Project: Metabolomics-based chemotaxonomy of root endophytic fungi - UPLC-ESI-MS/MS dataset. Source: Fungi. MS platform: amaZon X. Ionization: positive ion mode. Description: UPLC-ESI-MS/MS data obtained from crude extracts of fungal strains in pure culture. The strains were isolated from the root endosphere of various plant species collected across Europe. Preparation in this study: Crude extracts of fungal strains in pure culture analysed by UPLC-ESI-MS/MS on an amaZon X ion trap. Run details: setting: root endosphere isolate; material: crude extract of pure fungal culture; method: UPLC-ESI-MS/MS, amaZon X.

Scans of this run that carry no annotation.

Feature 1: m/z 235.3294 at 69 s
mz,intensity
119.1325,20
131.1114,27
139.0363,14
144.0736,18
147.1245,31
157.1377,43
159.1418,100
165.0715,17
175.0802,66
176.1089,29
179.0645,17
185.0780,42
189.0880,63
191.0873,87
193.1095,29
203.0624,60
207.0896,32
217.0565,23

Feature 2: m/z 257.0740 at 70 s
mz,intensity
105.0886,7
135.0148,12
153.0356,6
192.0385,9
195.1021,10
198.2420,8
201.0404,14
211.0475,20
213.0471,100
219.1761,14
227.1889,7
236.0459,11
237.2078,47
238.0856,23
238.9034,12
239.1376,11
239.9668,7
254.1167,7

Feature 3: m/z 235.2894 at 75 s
mz,intensity
131.0821,22
133.1339,13
139.0947,14
144.1050,17
147.1167,36
151.0544,10
157.1102,35
159.0954,100
175.0794,59
176.1236,37
179.1568,18
185.0867,41
189.1171,84
191.1098,76
193.1395,19
203.0697,61
207.1086,23
217.1030,19

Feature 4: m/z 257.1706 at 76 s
mz,intensity
102.1176,17
103.0304,13
122.0285,13
172.0528,14
174.9595,18
199.0781,31
213.0651,99
214.0353,31
219.1520,57
219.8658,11
220.9725,11
221.9584,17
236.0064,23
237.1597,100
238.0668,14
239.0939,41
240.0681,14
246.9595,16

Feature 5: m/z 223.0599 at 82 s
mz,intensity
121.0283,5
122.1500,6
145.0002,7
145.1849,5
147.0317,13
161.0845,5
175.1168,12
177.0531,10
178.0328,9
179.0993,13
181.0788,100
183.1225,5
191.0251,11
193.0116,5
203.1629,58
204.0702,6
205.0312,47
220.7590,5

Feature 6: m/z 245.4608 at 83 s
mz,intensity
120.1000,100
134.9838,47
144.0981,19
147.0411,33
156.9679,27
173.0818,24
193.1157,20
197.8579,19
199.0785,18
208.0218,20
209.1154,21
210.0397,24
217.0839,60
221.8258,21
226.1093,23
226.9987,60
228.9685,22
236.0479,32

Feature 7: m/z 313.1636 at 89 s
mz,intensity
111.1194,35
150.1175,33
165.1160,29
219.0627,100
236.1284,30
238.1948,30
240.0813,39
240.9757,39
257.1393,98
267.2342,41
271.0794,28
271.8058,32
275.0861,36
277.1720,32
293.0464,98
294.0959,40
294.8051,54
296.0059,29

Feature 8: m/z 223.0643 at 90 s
mz,intensity
111.0300,11
139.0015,6
145.0279,8
147.0682,19
149.1117,7
161.1068,14
163.0565,11
165.0372,11
177.0516,6
178.1192,17
179.0949,17
181.0540,100
193.0869,10
203.0258,38
203.2219,26
204.1684,23
205.0445,73
206.1717,6

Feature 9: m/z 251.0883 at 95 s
mz,intensity
139.0452,27
141.0438,46
157.1311,13
165.0570,13
166.9540,12
169.0252,16
175.0582,18
177.1051,49
181.0864,18
191.0577,12
195.1096,14
205.0620,42
209.0916,41
215.0345,19
219.0341,43
231.0424,36
232.1362,67
233.0525,100

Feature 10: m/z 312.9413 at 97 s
mz,intensity
109.1267,24
111.1401,19
123.0897,40
195.0750,33
219.0409,100
237.2523,33
239.1497,22
252.0546,41
257.2086,52
267.0495,21
267.9516,48
282.8966,24
292.7189,20
293.1162,37
294.0685,29
295.2026,37
296.9424,30
297.7446,21

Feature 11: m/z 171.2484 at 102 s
mz,intensity
114.0494,43
130.8657,71
140.9634,57
151.1058,100

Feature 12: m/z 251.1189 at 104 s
mz,intensity
139.0706,47
141.1126,68
163.0146,17
169.1347,20
177.0305,35
189.0724,26
195.0169,16
205.0618,93
207.1410,16
209.1189,74
214.9975,54
219.0980,76
221.0314,28
222.8232,15
230.9741,27
232.0334,84
233.0540,100
233.2608,16

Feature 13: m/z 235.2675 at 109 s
mz,intensity
119.1445,11
131.1465,31
144.0693,15
147.1132,42
151.0809,22
157.1114,41
159.1323,100
161.0787,20
175.1012,59
176.1550,35
179.0738,23
185.0824,43
189.0898,91
191.1362,84
193.1220,31
203.1034,64
207.1022,29
217.0969,39

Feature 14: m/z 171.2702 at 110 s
mz,intensity
113.0529,100
123.0533,52
125.1158,69
126.9278,91
141.0533,56
146.8989,87
151.8341,58

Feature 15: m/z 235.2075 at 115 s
mz,intensity
131.1316,25
133.1008,16
147.1326,37
151.0882,11
157.0942,46
159.1220,91
161.1629,9
175.0880,63
176.1062,34
179.0495,15
185.1019,42
189.1306,84
191.0826,100
193.0887,19
202.0760,9
203.0519,53
207.0849,32
217.1097,28

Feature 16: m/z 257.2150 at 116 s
mz,intensity
107.1360,23
117.0422,7
149.1409,11
159.0535,8
161.0829,7
195.0913,15
199.0793,9
210.9354,12
213.0886,100
219.2005,23
235.9549,24
237.0057,62
237.2267,13
238.1708,28
239.1463,13
240.0371,10
241.8163,7
250.2098,7

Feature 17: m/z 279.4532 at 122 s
mz,intensity
131.1315,17
149.0939,44
159.0844,26
167.0383,16
173.1454,25
180.0775,28
191.0161,24
208.1039,53
209.1194,17
219.0217,100
219.9969,74
233.0421,29
243.2668,30
255.8804,16
260.0882,51
261.0304,21
266.9489,17
277.8947,24

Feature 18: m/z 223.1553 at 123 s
mz,intensity
111.1453,6
123.0702,5
136.9732,4
145.1297,21
146.0801,4
152.9282,5
161.0882,10
163.9440,5
165.0895,8
175.0627,5
177.0622,11
178.1220,6
179.0906,25
181.0667,100
191.0674,12
203.1015,54
204.0452,6
205.0533,86

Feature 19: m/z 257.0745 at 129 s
mz,intensity
103.0962,6
109.0872,8
149.1794,7
153.0531,7
193.0199,11
196.0965,10
198.7868,10
201.1463,9
210.9568,9
211.2636,6
213.0807,100
219.1837,17
227.0213,13
233.7626,7
235.9186,12
237.1141,54
238.0148,23
240.0402,10

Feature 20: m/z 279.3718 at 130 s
mz,intensity
109.0977,17
119.0051,13
135.1257,17
149.0737,32
173.1500,16
177.0569,20
181.1817,15
191.0893,18
205.0347,14
207.0170,17
208.0709,52
218.9625,100
219.1157,19
220.0141,25
241.1143,10
259.2097,12
260.0861,17
261.2804,12

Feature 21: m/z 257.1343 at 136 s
mz,intensity
122.1257,14
170.9964,10
185.0867,16
199.0680,12
200.2067,14
203.1417,11
213.0141,62
214.0577,38
219.0900,16
229.0169,12
231.7404,11
236.0301,18
237.0506,100
237.1667,14
238.0497,15
239.0674,24
240.1181,23
252.7517,17

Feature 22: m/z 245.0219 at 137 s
mz,intensity
118.9742,26
120.1165,71
135.1493,85
144.0845,44
184.9606,33
186.9500,26
187.1306,28
197.0576,66
198.0176,30
199.2146,75
207.0557,70
210.0239,33
215.0759,100
217.1585,69
221.8865,34
224.9279,91
226.0258,45
227.0188,86

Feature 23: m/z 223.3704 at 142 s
mz,intensity
111.0050,12
122.0522,6
123.0548,6
147.0745,16
153.0790,9
155.9592,6
163.0365,16
175.0037,7
177.1441,7
178.0150,8
179.1750,27
181.0449,100
183.1476,6
191.0137,14
193.0185,7
203.1249,39
204.0486,25
205.0456,79

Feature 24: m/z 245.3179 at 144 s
mz,intensity
120.1007,100
133.0752,28
135.0516,96
147.1678,42
163.1573,21
169.1372,22
181.0432,36
184.9340,25
187.0475,38
199.1613,37
200.0868,31
207.1134,31
209.9280,19
217.1142,77
221.9146,39
225.1008,63
226.0423,47
227.0246,96

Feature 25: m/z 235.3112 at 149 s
mz,intensity
119.1265,8
131.1468,35
139.1263,8
144.0640,19
147.1381,40
151.1058,9
157.1010,32
159.1059,100
175.1052,65
176.0833,46
179.0681,12
185.0953,43
189.1258,60
191.0935,83
193.0777,18
203.0829,52
207.0818,39
217.1458,13

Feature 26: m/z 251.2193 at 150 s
mz,intensity
141.0366,62
159.0366,18
167.0829,26
177.0650,32
181.0168,22
190.9324,17
205.0636,70
209.1606,60
215.0843,24
219.0816,73
221.1166,19
223.0715,38
230.9308,19
231.2256,18
232.1285,86
233.0565,100
236.0198,36
241.1495,25

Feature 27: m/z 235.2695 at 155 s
mz,intensity
119.1114,15
131.1003,30
135.0794,14
147.1097,36
151.0875,11
157.0849,51
159.1241,100
161.1281,14
175.1246,78
176.1388,25
179.0917,13
185.1078,40
189.1045,89
191.1193,73
193.0992,18
203.0454,66
207.1110,38
217.0969,32

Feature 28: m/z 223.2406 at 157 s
mz,intensity
111.0702,9
121.1366,10
123.0941,17
133.1015,8
137.0682,12
147.0959,29
153.0813,9
161.1255,14
162.9999,16
177.0622,19
178.0077,13
179.1501,19
180.1385,12
181.0827,100
191.0407,13
203.1482,74
204.1326,14
205.0641,89

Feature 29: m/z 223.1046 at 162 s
mz,intensity
107.1149,7
119.1337,5
123.1341,5
137.1085,6
145.0960,6
147.0552,10
161.0886,5
165.0668,8
177.0882,14
179.0205,15
181.0900,100
182.9824,7
191.0066,16
193.0602,6
203.1450,53
204.1974,5
205.0999,35
215.9943,5

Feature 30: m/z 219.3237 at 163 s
mz,intensity
161.0488,67
172.9317,52
175.1014,84
189.1131,90
190.9610,87
199.0151,65
200.1062,67
201.1327,100
203.2345,83
210.2094,44
